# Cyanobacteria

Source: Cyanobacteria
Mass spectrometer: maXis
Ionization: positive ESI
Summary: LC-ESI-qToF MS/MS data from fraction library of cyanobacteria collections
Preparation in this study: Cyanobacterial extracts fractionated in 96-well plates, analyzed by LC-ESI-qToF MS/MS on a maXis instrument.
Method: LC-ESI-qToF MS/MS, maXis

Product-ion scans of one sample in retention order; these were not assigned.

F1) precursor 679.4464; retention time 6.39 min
strong (>30%): 177.1089 235.2157 301.2218 302.9861 304.1060 370.1929 403.6973 495.2395 583.4443 597.4543 618.8082 623.2918 663.0710 663.5273 676.4576 677.2579 677.3448 677.4319
medium (5-30%): 135.0050 292.8968 362.2292 438.2361 479.1634 549.1909 602.1824 633.3792 636.4131 667.2750

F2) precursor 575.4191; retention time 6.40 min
strong (>30%): 575.4136
medium (5-30%): 573.3972

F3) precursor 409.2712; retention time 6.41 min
strong (>30%): 409.2657
medium (5-30%): 177.1104 406.2554 406.7621
weak (<5%): 141.1649 144.0700 145.0600 168.0596 173.1285 182.0795 186.0759 223.8908 232.1279 257.1859 262.2278 301.1702 307.1751 307.6811 321.1186 351.1003 371.1604 376.2411 377.1218 377.6592 384.7573 390.2907 398.7741 407.7627

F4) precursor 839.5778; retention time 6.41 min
strong (>30%): 839.5696
weak (<5%): 131.0728 199.1641 235.1365 242.9273 285.1455 301.1115 316.1874 323.0402 329.1928 392.0936 497.3875 498.3955 542.7273 556.3364 610.2632 702.8406 707.4730 708.4977 751.3754 752.5215 753.5756 759.5480 823.5134 835.6038 836.6285 836.6847 837.4775

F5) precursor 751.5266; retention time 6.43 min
strong (>30%): 751.5178
weak (<5%): 747.5599 749.4952

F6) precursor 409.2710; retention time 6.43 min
strong (>30%): 409.2656
medium (5-30%): 406.2575
weak (<5%): 95.0861 133.0856 144.0682 155.0992 175.0956 188.1013 199.1295 210.1218 221.1419 277.0959 283.3003 307.1718 341.0192 353.2144 357.8302 366.7169 375.8477 380.3097 385.2510 391.3139 394.1261 394.2209 399.7646 406.7567

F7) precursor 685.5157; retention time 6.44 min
strong (>30%): 619.4345 683.4338 685.5062
medium (5-30%): 110.0025 111.1158 113.0585 113.1326 125.1353 133.0843 163.1094 177.1097 178.1347 221.1370 224.1561 271.2621 309.1949 315.2913 336.8276 353.2189 385.2627 397.2375 491.4005 503.3053 600.7042 620.4386 632.7341 641.4742 646.1208

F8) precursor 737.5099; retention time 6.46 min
strong (>30%): 239.1391 280.9102 288.9223 308.2542 311.1543 313.2678 318.8795 384.1815 399.2436 429.9561 447.2656 484.1874 509.2650 534.2255 553.3647 564.2495 583.0752 603.2681 609.3105 632.3188 667.3943 719.8378 722.3925 732.4356 733.5480 734.3544 735.4280 735.6494

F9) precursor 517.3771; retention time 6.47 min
strong (>30%): 517.3710
medium (5-30%): 148.0720 277.1668 286.3132 296.1284 323.1729 363.7845 437.2042 442.9868 479.2383
weak (<5%): 95.0823 112.0387 289.0779 308.1075 310.9261 335.1934 391.1015 395.1295 402.6669 415.1882 431.1578 435.1891 436.1688 456.2504 476.1976 493.7638 508.8024 514.3754

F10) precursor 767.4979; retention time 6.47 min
strong (>30%): 767.4887
medium (5-30%): 765.4915
weak (<5%): 137.0805 209.1853 283.0190 287.1456 314.2725 344.1284 375.2693 406.7549 442.2960 447.3624 450.3309 457.2244 498.9072 510.7257 577.3655 587.3217 613.0450 657.0743 659.0245 664.4874 680.4296 685.7040 697.7695 699.3423 723.4553 748.7490

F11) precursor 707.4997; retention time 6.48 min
strong (>30%): 707.4932
weak (<5%): 703.5392 704.5454 705.4717

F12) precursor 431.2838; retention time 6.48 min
strong (>30%): 431.2782
medium (5-30%): 326.3377 428.2710 429.2853
weak (<5%): 133.0858 141.0871 166.0543 166.0841 175.0960 210.1161 222.1316 234.0912 259.0824 269.2292 285.1693 310.2913 329.1854 340.2076 347.7042 365.2399 366.2909 376.6818 377.3272 411.3306 420.2938 420.7944 425.2193 429.3215

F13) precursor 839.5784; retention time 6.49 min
strong (>30%): 839.5695
weak (<5%): 99.0489 109.1026 111.0445 161.1202 191.0005 239.1248 239.2349 265.9637 318.2153 349.8898 378.1859 382.1168 408.1449 442.3044 450.3159 478.3021 504.2516 536.2792 583.3636 629.2648 659.3619 707.4803 791.4492 799.3580 816.9424 822.4587 836.5973

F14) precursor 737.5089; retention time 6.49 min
strong (>30%): 737.5033
weak (<5%): 155.9830 250.9151 254.1249 261.0724 274.1763 311.0876 329.2478 331.8423 434.0970 443.7790 444.8529 453.1566 465.2688 471.1169 527.0324 528.8845 555.1547 570.5330 582.2826 634.1269 655.1168 659.4897 670.3799 682.6171 717.2558 734.6242 735.4042

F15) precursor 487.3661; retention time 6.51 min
strong (>30%): 487.3616
medium (5-30%): 485.3452

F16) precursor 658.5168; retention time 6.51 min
strong (>30%): 658.5109
medium (5-30%): 133.0835 641.4864 642.4878
weak (<5%): 122.0203 134.0932 174.1017 177.1119 179.1270 226.0136 282.1025 315.2953 382.1637 397.8572 406.7431 459.2832 460.9646 466.2346 553.4400 570.2433 581.3611 597.4362 603.7281 627.2597 643.4744 655.2996 655.8712 656.5000

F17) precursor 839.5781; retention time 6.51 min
strong (>30%): 839.5687
weak (<5%): 61.0830 139.1083 252.2660 373.1713 417.3843 491.1407 555.3286 567.3052 654.7911 663.4672 687.0601 704.3781 707.4968 723.4589 731.3323 750.7604 751.5195 778.4630 794.9024 799.0320 805.7352 808.7491 821.3687 825.4028 835.6053 837.2734 837.4812

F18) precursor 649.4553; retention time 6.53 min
strong (>30%): 649.4491
weak (<5%): 67.9384 213.2171 242.9368 252.1267 253.1453 294.9513 315.1939 398.3651 430.1416 444.0177 480.2974 511.7695 513.3826 533.1172 536.1960 536.2374 540.3008 559.7171 563.2542 588.2189 597.2410 628.3661 646.4510 647.1808 647.2717 647.3433 647.4994

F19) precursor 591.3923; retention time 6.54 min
strong (>30%): 591.3866
medium (5-30%): 122.9718 133.0857 135.0468 145.0122 189.0442 200.0781 203.1074 233.0697 251.0818 259.0807 277.1037 305.1172 309.1979 331.1753 347.1661 349.1826 360.1078 363.1658 451.1631 485.1161 488.2642 509.4174 512.6839 515.1240 547.3482 552.7327 589.3952

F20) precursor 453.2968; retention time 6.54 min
strong (>30%): 453.2927
medium (5-30%): 151.9060 157.1508 189.1072 275.1063 339.1914 351.2020 362.2145 371.7766 392.1569 425.2026 429.2175 443.3093 450.2881 450.3153 450.7278 450.7858
weak (<5%): 133.0857 143.9476 251.1133 387.2497 401.1944 409.2914 414.7938 430.1912 430.7289 437.3414 438.2450

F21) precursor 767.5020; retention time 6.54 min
strong (>30%): 188.1068 220.0717 285.1087 285.1692 286.1009 288.9221 296.2002 313.2739 315.1869 387.3437 422.3020 447.2065 450.3349 453.1988 509.1704 523.3812 540.3378 586.3807 635.4002 642.4179 673.7693 698.8315 707.4744 723.4409 723.4946 764.5182 765.3979 765.5191

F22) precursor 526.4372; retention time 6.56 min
strong (>30%): 509.4032 510.4096 526.4327
medium (5-30%): 133.0907 177.1085 221.1383 223.0935 261.2297 265.1668 271.2654 327.2019 329.1428 403.2259 422.2314 423.2455 507.3798 508.2276 508.3910 511.4190 523.2692
weak (<5%): 134.0932 175.1008 195.1172 328.2076 360.3267 404.2457 524.3663 524.4077

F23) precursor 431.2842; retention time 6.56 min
strong (>30%): 431.2786
medium (5-30%): 177.1113
weak (<5%): 53.0095 117.0892 135.0791 155.0992 188.1067 196.0837 209.0355 221.1340 254.1469 279.2081 307.1786 315.1620 329.1869 330.1944 340.7068 365.7570 383.1676 384.6924 406.2529 410.3268 411.3216 420.2962 428.2691 428.7725 429.2743 429.3159

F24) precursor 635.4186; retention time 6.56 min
strong (>30%): 635.4100
medium (5-30%): 591.3737 633.4222
weak (<5%): 116.9536 158.9673 214.1277 226.9429 227.0527 233.0568 235.0603 262.9277 277.0970 340.2152 340.7251 355.2765 362.2295 415.2842 437.1331 451.2225 463.1971 473.2485 502.2052 547.2238 549.2287 557.1537 592.3669 606.3463 617.4031

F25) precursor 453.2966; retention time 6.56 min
strong (>30%): 453.2917
medium (5-30%): 102.0643 121.0832 144.0741 150.0596 168.0597 179.0335 179.0655 204.1041 210.1159 269.2583 279.1848 334.2063 351.1994 369.1562 377.2070 381.3737 385.1855 387.2570 389.1867 397.2455 410.2542 428.1460 450.3179 450.7897 451.3010
weak (<5%): 195.0650 412.1550

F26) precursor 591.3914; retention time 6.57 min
strong (>30%): 591.3878
medium (5-30%): 113.1326 130.1539 147.1240 225.2181 233.0750 277.1017 283.8867 302.1451 318.2016 318.7087 333.7299 359.8395 366.0463 397.4161 409.2711 429.2833 488.3168 503.3075 524.8000 530.6981 559.6039 563.3625 573.3970 574.4022 589.3906
weak (<5%): 199.1557 334.1991

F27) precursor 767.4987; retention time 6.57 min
strong (>30%): 767.4892
medium (5-30%): 131.0933 133.0833 164.9190 202.1610 203.1300 221.1299 226.9477 318.6838 337.1673 353.2180 355.2783 384.1890 406.7625 417.1764 478.2625 539.1539 555.7546 588.4890 629.4689 643.7703 654.4439 707.4917 719.4689 722.3545 723.4513 764.9056 765.5286

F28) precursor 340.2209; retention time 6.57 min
strong (>30%): 340.2183
medium (5-30%): 91.0542 133.0994 145.0166 161.0620 164.0180 174.0699 177.1107 189.0403 201.0392 207.0618 226.0970 227.1067 233.0724 249.1208 271.1263 275.1821 277.0972 290.1140 296.1944 301.1530 308.1387 313.2006 318.2079 318.7122 321.1177 327.2247 338.3414

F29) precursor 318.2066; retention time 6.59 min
strong (>30%): 318.2050
medium (5-30%): 133.0857 183.0774 189.0444 205.0881 227.1039 259.0855 277.0954 296.6971 316.2231
weak (<5%): 123.0756 224.9137 231.0461 233.0729 239.1486 243.1106 250.0391 258.2725 261.1398 264.2656 283.2032 292.1314 295.0710 296.1797 300.0869 303.1112 309.1742 316.3170

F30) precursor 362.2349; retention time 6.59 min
strong (>30%): 362.2309
medium (5-30%): 113.1305 126.9744 133.0788 139.0542 177.1108 190.9014 234.0759 249.1190 255.0807 259.1160 267.1302 271.1233 274.1721 283.2166 286.3170 296.2914 300.8079 309.2054 318.0910 318.2082 318.7089 319.1425 321.1231 340.7166 346.2545 359.7190 360.2956

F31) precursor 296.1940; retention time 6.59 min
strong (>30%): 296.1920
medium (5-30%): 145.0194 161.0661 183.0856 233.0650 277.0949
weak (<5%): 163.1145 169.0727 181.0419 187.0247 189.0444 193.0330 204.9809 211.8883 215.0637 217.0413 226.1092 237.0603 244.1855 247.0833 251.1733 255.1920 274.1795 279.2681 281.0904 283.1898 291.0744 294.2101

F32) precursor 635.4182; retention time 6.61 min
strong (>30%): 635.4119
medium (5-30%): 381.2302 435.1881 503.2195 518.2554 547.2365 575.2259 591.3741 631.4482 633.4319
weak (<5%): 158.9273 191.0499 217.1145 233.0763 237.0725 259.1079 269.0757 318.2117 430.9222 453.7456 477.2121 493.2462 501.2311 536.2375 554.4415 567.2563 633.3327 633.8160

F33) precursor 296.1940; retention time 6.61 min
strong (>30%): 296.1920
medium (5-30%): 183.0756 189.0414 205.0906 233.0681
weak (<5%): 121.1030 160.9863 161.0677 171.0374 204.0900 218.9748 226.9479 234.0769 239.2409 247.1177 251.0810 253.1802 257.1512 257.9879 259.0951 260.1630 260.9790 263.0699 274.1795 276.1537 277.0974 278.0999 278.2314

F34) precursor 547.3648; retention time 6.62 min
strong (>30%): 547.3600
medium (5-30%): 99.8805 177.1128 296.1841 476.1975 503.3248 544.3714 545.3661
weak (<5%): 133.9711 135.0514 145.0529 171.0556 179.0550 227.9534 318.2010 327.2177 327.9057 331.3058 333.1740 333.2213 341.9387 348.1755 467.3831 468.8343 488.3478 505.0607 530.3821 532.3502

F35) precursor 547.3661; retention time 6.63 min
strong (>30%): 547.3599
medium (5-30%): 296.1943 363.1599 384.2401 503.3254 529.3624 545.3659
weak (<5%): 100.9895 154.9382 233.1634 305.1487 311.1895 326.2644 331.1718 339.0303 342.2370 345.2221 352.8295 371.2397 387.2538 404.9386 413.2956 459.2994 461.7723 497.3082 502.8091 520.3964 526.0003

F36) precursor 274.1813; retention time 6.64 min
strong (>30%): 274.1788
medium (5-30%): 134.9937 139.0519 163.1018 177.1145 179.1109 183.0795 184.0509 212.9442 233.0692 234.1795 252.1679 271.2806 272.2983
weak (<5%): 139.0684 161.0634 182.0676 187.9732 189.0419 191.0500 195.1014 219.1752 223.9983 233.1147 234.0790 234.1460 254.2391 272.2556

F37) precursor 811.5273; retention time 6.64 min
strong (>30%): 811.5186
medium (5-30%): 118.9770 184.0725 185.1325 188.1451 213.1098 226.9536 259.2971 277.0873 289.1829 309.1923 318.7055 341.0341 382.2686 450.7914 497.2949 570.1432 723.4628 734.9749 735.3310 768.4825 772.4327 791.8468 809.4335 809.5473
weak (<5%): 233.0722 419.1792 708.4667

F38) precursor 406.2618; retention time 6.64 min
strong (>30%): 406.2565
medium (5-30%): 133.0846 145.0195 168.1037 175.9817 177.1095 178.1161 188.1042 199.1228 205.0911 210.1161 218.1128 220.1044 233.0694 243.1541 307.1734 308.1739 318.1975 321.1233 331.0705 342.8669 348.1422 365.1459 384.2423 384.7499 398.2223 398.7798 399.0727

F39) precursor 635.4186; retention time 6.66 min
strong (>30%): 635.4140
medium (5-30%): 591.3762 633.4218
weak (<5%): 136.9199 177.1216 209.0416 221.1332 272.2028 321.2369 334.2433 357.7440 359.2589 362.2263 384.2399 384.7398 406.2576 424.8216 431.2574 445.1555 458.4981 492.2529 505.1999 513.3832 566.2535 592.3674 605.3577 622.2679 633.3108

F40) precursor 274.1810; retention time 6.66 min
strong (>30%): 274.1791
medium (5-30%): 117.0420 160.0510 161.0659 163.0359 183.0804 189.0436 233.0705 234.0658 252.1696 255.1795 272.2910
weak (<5%): 111.0404 129.9839 139.0531 145.0166 149.0230 160.1441 175.0748 188.9186 194.9208 203.9452 207.0522 212.0913 214.9238 253.1615 255.0714 272.2586

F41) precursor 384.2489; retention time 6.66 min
strong (>30%): 384.2448
medium (5-30%): 177.1116 274.1732 285.1628 293.1500 321.1172 362.2317 365.1474 382.2719
weak (<5%): 111.1159 133.0856 144.0792 155.1023 159.1182 189.0446 218.0980 221.1066 221.1338 243.1581 259.1003 263.1508 287.9355 296.7008 297.1878 305.2845 338.1699 340.2112 376.7709

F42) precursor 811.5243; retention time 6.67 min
strong (>30%): 811.5164
medium (5-30%): 158.9651 233.0663 235.1370 279.1154 323.1803 448.3652 533.2236 553.4214 563.2123 571.2657 620.6627 635.3823 677.3913 767.4863 809.5236 809.5656
weak (<5%): 177.1110 262.9281 277.0908 327.0992 343.1288 349.1224 472.3016 541.2642 579.2230 661.3774 808.5264

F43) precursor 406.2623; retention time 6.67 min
strong (>30%): 406.2596
medium (5-30%): 133.0834 149.0570 166.0898 188.1016 190.0501 201.1721 210.1170 220.0484 221.1405 233.0688 251.1325 265.1758 296.1971 307.1719 307.6742 308.6669 315.1625 318.1938 321.1214 348.0682 359.2174 378.3023 380.3723 384.2439 384.7498 385.2436 398.2729

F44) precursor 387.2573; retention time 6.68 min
strong (>30%): 387.2528
medium (5-30%): 384.2429 384.7463 385.2486
weak (<5%): 133.0840 155.0975 161.0646 163.0586 177.1086 205.0933 208.0642 220.9200 221.1354 233.0684 243.1417 245.1195 296.1817 304.1309 322.2077 327.1998 335.0112 341.1958 345.7030 347.1255 362.2298 369.7151 371.2199 372.2259

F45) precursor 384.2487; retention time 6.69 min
strong (>30%): 384.2449
medium (5-30%): 133.0877 151.1001 177.1108 189.0432 205.0893 233.0685 271.1286 277.0991 293.1596 296.1838 340.2189 362.2323 371.2303 382.2758
weak (<5%): 168.1024 210.1104 233.9450 243.1541 252.1742 274.1664 287.0242 318.8689 331.6972 336.3714 353.2296 363.2495 376.7707

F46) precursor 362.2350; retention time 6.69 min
strong (>30%): 362.2307
medium (5-30%): 122.0005 152.0606 155.0981 177.1151 183.0831 189.0484 206.0938 227.1031 233.0687 271.1284 277.0978 278.0932 296.3031 303.1113 323.1229 340.2204 341.1958 359.2209
weak (<5%): 161.0648 174.0701 248.2454 249.1164 294.9651 310.6700 318.2082 319.0573 360.2191

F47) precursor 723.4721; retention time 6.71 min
strong (>30%): 723.4650
medium (5-30%): 721.5038
weak (<5%): 133.0835 175.0961 177.1135 210.9998 217.1703 288.9290 294.1726 314.8765 318.2047 343.1028 361.6618 366.8772 384.2634 384.7441 447.4130 493.2736 529.7361 561.2628 577.3033 636.4042 660.4252 669.3135 679.4341 708.1065 719.4990 720.4987

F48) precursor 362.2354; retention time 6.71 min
strong (>30%): 362.2328
medium (5-30%): 177.1122 233.0726 340.2138
weak (<5%): 124.0801 133.0865 141.0445 161.0596 173.0737 183.0882 189.0445 199.1263 227.1102 249.1137 251.0838 253.2753 253.8996 271.1274 274.1754 277.0863 296.1919 300.9184 316.1630 321.1212 339.1952 340.7254 343.3461 360.2161

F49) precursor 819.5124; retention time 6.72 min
strong (>30%): 751.5173 752.5206
medium (5-30%): 133.0854 177.1400 240.1592 309.1844 313.2660 362.2260 415.2035 485.2785 497.2993 531.3360 541.1387 593.3934 621.3020 635.3956 650.4589 651.4135 684.6204 751.6307 753.5145 765.3577 784.2818 790.0723 792.3508 815.5298 817.6876 819.5195

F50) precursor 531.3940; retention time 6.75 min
strong (>30%): 531.3883
weak (<5%): 529.3703

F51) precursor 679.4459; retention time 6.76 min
strong (>30%): 679.4372
medium (5-30%): 635.4083 677.4741
weak (<5%): 88.9752 105.0660 112.0556 155.1116 234.0679 277.0945 282.1123 326.8505 338.1073 351.1378 362.7260 384.2399 392.1687 407.2928 487.3543 563.6982 582.2439 592.3792 599.1346 613.2419 636.3942 663.6409 676.6241 677.2196 677.3596
